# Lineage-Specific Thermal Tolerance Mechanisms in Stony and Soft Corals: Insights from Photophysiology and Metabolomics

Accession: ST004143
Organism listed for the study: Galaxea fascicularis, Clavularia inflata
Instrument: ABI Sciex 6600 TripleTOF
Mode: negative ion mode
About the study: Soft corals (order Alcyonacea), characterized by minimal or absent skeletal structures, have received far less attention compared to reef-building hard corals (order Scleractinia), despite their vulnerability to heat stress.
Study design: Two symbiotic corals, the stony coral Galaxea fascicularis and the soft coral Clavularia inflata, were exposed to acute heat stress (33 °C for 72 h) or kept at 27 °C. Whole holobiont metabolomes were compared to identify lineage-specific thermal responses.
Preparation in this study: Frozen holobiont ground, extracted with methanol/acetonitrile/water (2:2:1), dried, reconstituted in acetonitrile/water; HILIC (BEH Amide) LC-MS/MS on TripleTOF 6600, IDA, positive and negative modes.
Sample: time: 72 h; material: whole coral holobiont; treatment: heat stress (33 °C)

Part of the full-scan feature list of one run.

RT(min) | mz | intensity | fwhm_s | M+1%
3.81 | 118.041 | 1.9e6 | 154 | -
3.81 | 549.256 | 7.4e5 | 4 | -
3.82 | 664.420 | 4.8e6 | 4 | 41
3.83 | 187.010 | 3.6e6 | 31 | 13
3.83 | 202.987 | 2.8e6 | 42 | -
3.83 | 344.999 | 9.4e5 | 21 | -
3.83 | 266.090 | 8.0e5 | 3 | -
3.83 | 169.995 | 6.8e5 | 46 | -
3.83 | 329.022 | 5.7e5 | 26 | -
3.84 | 82.041 | 4.7e6 | 5 | -
3.84 | 648.389 | 8.0e5 | 4 | -
3.86 | 93.009 | 6.5e6 | 13 | -
3.86 | 201.021 | 7.2e5 | 4 | -
3.87 | 221.067 | 7.5e5 | 42 | -
3.87 | 120.031 | 6.4e5 | 21 | -
3.87 | 79.957 | 5.8e5 | 5 | -
3.88 | 103.040 | 1.1e6 | 5 | -
3.89 | 152.039 | 2.6e6 | 5 | 12
3.89 | 650.404 | 5.6e5 | 4 | -
3.91 | 82.030 | 3.5e6 | 7 | -
3.91 | 130.889 | 1.2e6 | 4 | -
3.91 | 181.062 | 9.4e5 | 9 | -
3.91 | 634.373 | 7.4e5 | 3 | -
3.91 | 622.373 | 6.7e5 | 3 | -
3.91 | 1079.781 | 6.1e5 | 4 | 79
3.91 | 119.062 | 5.6e5 | 15 | -
3.93 | 636.389 | 1.9e6 | 4 | 30
3.94 | 510.320 | 1.8e6 | 6 | 26
3.94 | 423.288 | 5.5e5 | 7 | -
3.97 | 280.050 | 2.6e6 | 5 | 13
3.97 | 599.321 | 8.1e5 | 3 | -
3.99 | 87.020 | 5.4e6 | 5 | -
3.99 | 90.010 | 3.8e6 | 15 | -
3.99 | 594.342 | 2.8e6 | 3 | 25
3.99 | 152.039 | 1.2e6 | 5 | -
3.99 | 98.036 | 9.7e5 | 182 | -
3.99 | 209.058 | 6.4e5 | 205 | -
4.00 | 256.086 | 8.3e6 | 4 | 9
4.00 | 82.041 | 5.1e6 | 8 | -
4.00 | 136.991 | 4.8e6 | 5 | -
4.00 | 112.015 | 3.7e6 | 11 | -
4.00 | 608.357 | 3.5e6 | 3 | 31
4.00 | 239.071 | 1.9e6 | 4 | -
4.00 | 80.965 | 1.8e6 | 4 | -
4.00 | 279.003 | 1.8e6 | 5 | -
4.00 | 294.981 | 1.4e6 | 3 | -
4.00 | 452.212 | 1.0e6 | 6 | 29
4.00 | 197.013 | 8.1e5 | 4 | -
4.00 | 259.061 | 6.5e5 | 3 | -
4.00 | 421.015 | 5.5e5 | 4 | -
4.01 | 82.030 | 3.7e6 | 10 | -
4.01 | 232.042 | 1.3e6 | 5 | -
4.01 | 436.992 | 9.2e5 | 5 | -
4.02 | 156.067 | 8.9e5 | 7 | -
4.02 | 94.030 | 6.8e5 | 99 | -
4.03 | 87.020 | 5.3e6 | 7 | -
4.04 | 106.041 | 9.4e6 | 5 | -
4.04 | 93.009 | 6.1e6 | 6 | -
4.04 | 85.001 | 7.2e5 | 13 | -
4.08 | 245.013 | 6.7e5 | 3 | -
4.09 | 112.015 | 3.5e6 | 8 | -
4.09 | 130.889 | 2.0e6 | 3 | -
4.09 | 128.892 | 1.9e6 | 4 | -
4.09 | 92.928 | 1.0e6 | 3 | -
4.09 | 78.919 | 1.0e6 | 6 | -
4.09 | 80.917 | 1.0e6 | 5 | -
4.09 | 163.840 | 9.8e5 | 5 | -
4.09 | 155.911 | 9.0e5 | 5 | -
4.09 | 334.971 | 8.8e5 | 4 | -
4.09 | 165.837 | 8.4e5 | 3 | -
4.09 | 157.908 | 7.2e5 | 3 | -
4.09 | 151.051 | 7.0e5 | 14 | -
4.09 | 94.925 | 6.3e5 | 3 | -
4.10 | 243.062 | 7.7e5 | 7 | -
4.14 | 82.030 | 3.2e6 | 7 | -
4.14 | 183.016 | 1.8e6 | 5 | -
4.14 | 242.079 | 5.2e5 | 9 | -
4.15 | 106.041 | 9.2e6 | 10 | -
4.15 | 116.929 | 3.3e6 | 42 | -
4.16 | 87.020 | 5.1e6 | 5 | -
4.16 | 82.041 | 5.0e6 | 8 | -
4.16 | 166.037 | 7.0e5 | 3 | -
4.19 | 303.233 | 2.0e6 | 5 | -
4.19 | 405.278 | 8.4e5 | 5 | -
4.20 | 130.889 | 1.2e6 | 3 | -
4.20 | 301.217 | 6.5e5 | 7 | -
4.22 | 93.009 | 6.2e6 | 17 | -
4.22 | 112.015 | 3.5e6 | 3 | -
4.22 | 124.052 | 2.3e6 | 13 | -
4.23 | 216.998 | 1.1e6 | 5 | -
4.24 | 82.041 | 4.9e6 | 13 | -
4.24 | 238.039 | 6.1e5 | 4 | -
4.24 | 179.046 | 5.2e5 | 9 | -
4.25 | 379.004 | 6.8e5 | 24 | -
4.28 | 98.025 | 6.4e6 | 13 | -
4.28 | 85.006 | 1.4e6 | 3 | -
4.28 | 167.013 | 1.2e6 | 4 | -
4.29 | 129.019 | 1.0e7 | 2 | 6
4.29 | 177.041 | 9.0e6 | 3 | 6
4.29 | 333.050 | 5.1e6 | 3 | -
